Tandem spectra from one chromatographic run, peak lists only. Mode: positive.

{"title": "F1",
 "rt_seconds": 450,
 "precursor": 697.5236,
 "mass_to_charge": [184.0758,191.1296,323.2486,345.2388,346.2736,347.2751,375.2508,376.2412,695.4933,697.5164],
 "relInt": [5,9,8,9,63,21,20,6,8,100]}

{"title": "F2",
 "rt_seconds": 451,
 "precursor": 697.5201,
 "mass_to_charge": [109.1042,184.0769,279.2115,345.2387,346.2683,347.2635,373.1253,375.2467,695.4658,697.5198],
 "relInt": [2,2,1,2,9,2,1,3,1,100]}

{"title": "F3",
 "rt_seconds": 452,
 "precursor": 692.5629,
 "mass_to_charge": [101.0627,137.1346,184.0737,261.2196,279.2303,280.2339,297.2401,298.2461,311.2542,329.2655],
 "relInt": [9,10,34,26,100,26,45,8,19,18]}

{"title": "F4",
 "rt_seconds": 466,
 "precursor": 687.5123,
 "mass_to_charge": [137.1282,164.0781,184.0727,185.1382,275.2020,331.2172,333.2410,334.2407,377.2611,378.2651],
 "relInt": [5,4,12,4,5,5,100,20,43,11]}

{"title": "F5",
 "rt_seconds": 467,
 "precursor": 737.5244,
 "mass_to_charge": [184.0741,263.2444,377.2681,378.2670,379.2702,380.2710,383.7462,384.2327,411.2137,425.2188],
 "relInt": [45,16,63,100,79,20,22,20,25,15]}

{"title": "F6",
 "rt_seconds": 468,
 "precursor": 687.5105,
 "mass_to_charge": [184.0761,333.2391,334.2394,377.2657,378.2677],
 "relInt": [5,100,18,37,10]}

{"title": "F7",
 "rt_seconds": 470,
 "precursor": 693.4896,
 "mass_to_charge": [147.1054,184.0755,185.0790,191.1306,251.1287,339.1241,377.2739,379.2778,691.4841,693.4925],
 "relInt": [9,100,14,9,6,7,9,8,12,35]}

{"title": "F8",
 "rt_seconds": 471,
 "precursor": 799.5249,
 "mass_to_charge": [184.0726,377.2642,378.2711],
 "relInt": [16,100,14]}

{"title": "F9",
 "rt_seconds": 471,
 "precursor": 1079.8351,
 "mass_to_charge": [184.0741,377.2681,666.4846,667.4801,703.5613,725.4718,725.5571,726.5635,727.5696,728.5339],
 "relInt": [5,10,13,6,5,9,100,40,15,5]}

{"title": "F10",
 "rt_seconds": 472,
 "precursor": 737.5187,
 "mass_to_charge": [184.0727,245.2255,263.2369,337.2697,377.2649,378.2682,379.2712,380.2741,411.2042,413.1963],
 "relInt": [24,16,43,19,52,81,100,18,29,18]}

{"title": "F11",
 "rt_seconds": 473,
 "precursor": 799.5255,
 "mass_to_charge": [184.0743,377.2648,378.2661,447.2466],
 "relInt": [18,100,30,5]}

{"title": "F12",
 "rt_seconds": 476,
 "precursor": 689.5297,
 "mass_to_charge": [184.0742,335.2533,336.2583,377.2639,378.2664],
 "relInt": [8,24,5,100,13]}

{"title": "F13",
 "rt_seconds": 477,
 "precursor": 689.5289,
 "mass_to_charge": [184.0755,203.1282,332.2208,333.2321,335.1527,335.2530,336.2565,377.2635,378.2698],
 "relInt": [22,4,6,4,5,22,4,100,25]}

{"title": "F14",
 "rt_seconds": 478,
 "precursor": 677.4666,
 "mass_to_charge": [133.0926,184.0761,191.1325,197.1157,321.2437,323.1944,324.1347,324.1953,377.2614,677.4575],
 "relInt": [16,14,10,9,10,100,9,10,16,11]}

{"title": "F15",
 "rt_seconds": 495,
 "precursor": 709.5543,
 "mass_to_charge": [137.0587,184.0735,185.0772,235.1547,353.2680,354.2690,355.2711,377.2605,379.2800,380.2815],
 "relInt": [7,79,32,9,100,19,8,12,66,26]}

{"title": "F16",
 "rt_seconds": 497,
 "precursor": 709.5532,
 "mass_to_charge": [177.1134,184.0750,185.0773,186.0792,350.2073,353.2649,354.2666,377.2664,379.2809,380.2854],
 "relInt": [8,100,24,9,11,49,11,18,31,11]}

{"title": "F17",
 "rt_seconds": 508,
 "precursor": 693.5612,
 "mass_to_charge": [184.0741,337.2678,338.2722,377.2691,378.2709,379.2798,380.2806,550.5015],
 "relInt": [67,100,15,9,5,50,11,4]}

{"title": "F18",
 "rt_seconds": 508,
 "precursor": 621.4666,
 "mass_to_charge": [177.1132,184.0707,307.2233,308.2244,337.2316,337.2734,338.2368,416.9662,540.0045,621.4639],
 "relInt": [7,8,14,6,55,5,12,8,14,100]}

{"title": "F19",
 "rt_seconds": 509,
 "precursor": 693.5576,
 "mass_to_charge": [133.0899,179.0700,184.0733,191.1261,337.2685,338.2740,353.2307,377.2676,379.2767,691.4261],
 "relInt": [12,6,100,7,71,14,7,8,30,7]}

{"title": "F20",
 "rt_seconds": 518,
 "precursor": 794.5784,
 "mass_to_charge": [133.0896,146.9877,147.1048,174.1360,184.0726,185.0800,205.1383,213.1097,725.5339,794.5740],
 "relInt": [15,7,12,6,100,9,8,6,6,6]}

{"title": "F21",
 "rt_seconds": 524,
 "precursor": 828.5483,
 "mass_to_charge": [133.0876,146.9839,184.0746,645.4820,646.4871,647.4852,769.4727,770.4790,771.4776,828.5424],
 "relInt": [14,55,100,79,44,13,56,31,15,74]}

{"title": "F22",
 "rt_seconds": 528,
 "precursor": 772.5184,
 "mass_to_charge": [89.0661,129.0954,133.0865,147.1049,164.0092,177.1109,184.0748,185.0780,191.1278,385.2652],
 "relInt": [7,7,15,7,18,7,100,9,10,27]}

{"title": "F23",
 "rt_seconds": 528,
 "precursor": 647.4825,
 "mass_to_charge": [89.0654,124.1210,135.0053,187.1189,264.2719,333.2368,337.2372,411.2646,502.3639,645.4595],
 "relInt": [5,5,9,6,5,18,100,5,5,6]}

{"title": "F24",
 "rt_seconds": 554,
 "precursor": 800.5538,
 "mass_to_charge": [101.0667,103.0765,133.0895,147.1052,177.1136,184.0755,185.0779,191.1293,205.1424,621.4896],
 "relInt": [18,10,14,19,14,100,14,16,11,22]}

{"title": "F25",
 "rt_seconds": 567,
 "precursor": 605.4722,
 "mass_to_charge": [137.0987,307.2244,308.2294,309.2220,321.2406,322.2391,605.4749],
 "relInt": [2,40,11,2,18,4,100]}

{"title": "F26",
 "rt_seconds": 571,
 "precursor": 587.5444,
 "mass_to_charge": [137.0655,137.1002,179.0698,183.1086,193.0920,196.1221,263.2344,299.1318,301.1513,587.5464],
 "relInt": [7,6,9,8,6,7,6,13,11,100]}

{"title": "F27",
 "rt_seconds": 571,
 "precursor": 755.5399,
 "mass_to_charge": [159.1409,177.1154,184.0738,191.1285,233.1760,361.2716,362.2797],
 "relInt": [7,12,100,9,5,8,7]}

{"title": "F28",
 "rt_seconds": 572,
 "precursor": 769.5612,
 "mass_to_charge": [133.0891,177.1134,184.0742,191.1262,205.1442,627.5354,628.5340,728.5166,729.4741,766.5534],
 "relInt": [13,11,100,16,9,17,11,10,10,12]}

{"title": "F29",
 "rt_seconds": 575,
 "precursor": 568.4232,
 "mass_to_charge": [109.1040,145.1038,157.1041,159.1210,264.2686,265.2697,282.2781,310.3118,311.2907,311.3151],
 "relInt": [15,22,16,19,100,23,44,53,18,27]}

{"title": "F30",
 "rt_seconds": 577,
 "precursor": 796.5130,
 "mass_to_charge": [89.0671,133.0916,146.9842,147.1027,184.0751,185.0812,191.1275,359.2056,728.5223,794.5091],
 "relInt": [5,8,10,6,100,7,12,5,8,5]}

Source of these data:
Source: Mus musculus
Instrument: maXis 4G
Material: feces
Extract: methanol-water (7:3)
Treatment: PLT bile acid gavage
Project: Bile acids gavage experiment
Accession: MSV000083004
